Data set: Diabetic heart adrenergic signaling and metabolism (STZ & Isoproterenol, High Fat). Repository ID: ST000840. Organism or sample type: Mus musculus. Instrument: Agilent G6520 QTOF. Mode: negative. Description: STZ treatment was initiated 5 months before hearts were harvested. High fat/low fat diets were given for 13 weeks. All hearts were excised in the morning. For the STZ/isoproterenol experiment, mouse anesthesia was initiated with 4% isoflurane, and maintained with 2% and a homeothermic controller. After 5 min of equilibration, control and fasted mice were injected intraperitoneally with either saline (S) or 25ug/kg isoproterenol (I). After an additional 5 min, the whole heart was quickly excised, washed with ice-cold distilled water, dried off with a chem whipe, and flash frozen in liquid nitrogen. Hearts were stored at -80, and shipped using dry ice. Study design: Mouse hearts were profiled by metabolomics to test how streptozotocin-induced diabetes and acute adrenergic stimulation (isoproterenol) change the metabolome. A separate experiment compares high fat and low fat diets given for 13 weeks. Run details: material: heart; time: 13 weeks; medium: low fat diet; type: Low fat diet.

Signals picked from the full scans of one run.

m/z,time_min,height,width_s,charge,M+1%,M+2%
561.223,2.87,9.9e2,13,-,-,-
1088.484,2.87,8.5e2,9,1,76,-
606.260,2.88,2.4e3,13,-,-,-
578.228,2.88,2.4e3,12,1,44,-
120.030,2.88,1.0e3,55,-,-,-
1019.577,2.88,1.0e3,15,-,-,-
214.037,2.90,2.1e3,16,-,-,-
266.077,2.90,1.8e3,27,-,-,-
461.337,2.90,9.3e2,16,-,-,-
522.241,2.92,3.9e3,16,1,36,-
479.163,2.92,2.0e3,4,-,-,-
946.479,2.92,1.3e3,6,1,58,-
151.050,2.92,1.1e3,22,-,-,-
330.235,2.92,1.0e3,13,-,-,-
987.550,2.93,2.0e3,11,1,74,63
1047.522,2.93,2.0e3,10,1,80,-
968.463,2.93,1.5e3,8,1,56,-
1087.483,2.93,1.3e3,12,-,-,-
179.170,2.93,9.4e2,10,-,-,-
1009.533,2.93,9.0e2,6,1,71,-
395.240,2.95,1.7e3,13,-,-,-
300.186,2.95,1.6e3,10,-,-,-
208.060,2.95,9.9e2,72,-,-,-
236.018,2.95,9.6e2,22,-,-,-
983.529,2.95,8.2e2,7,-,-,-
291.078,2.95,8.1e2,8,-,-,-
1001.527,2.96,3.6e3,11,1,55,-
351.208,2.96,1.3e3,5,-,-,-
963.562,2.96,1.3e3,8,-,-,-
305.232,2.96,1.1e3,13,-,-,-
484.264,2.96,8.9e2,11,-,-,-
504.287,2.98,3.6e3,14,1,30,-
977.529,2.98,3.2e3,10,1,65,-
503.271,2.98,3.1e3,16,-,-,-
558.215,2.98,2.8e3,16,1,29,100
979.541,2.98,2.8e3,11,-,-,-
241.060,2.98,2.4e3,11,-,-,-
1028.541,2.98,1.8e3,12,1,55,-
1023.516,2.98,1.1e3,11,-,-,-
886.522,2.98,1.0e3,12,1,60,-
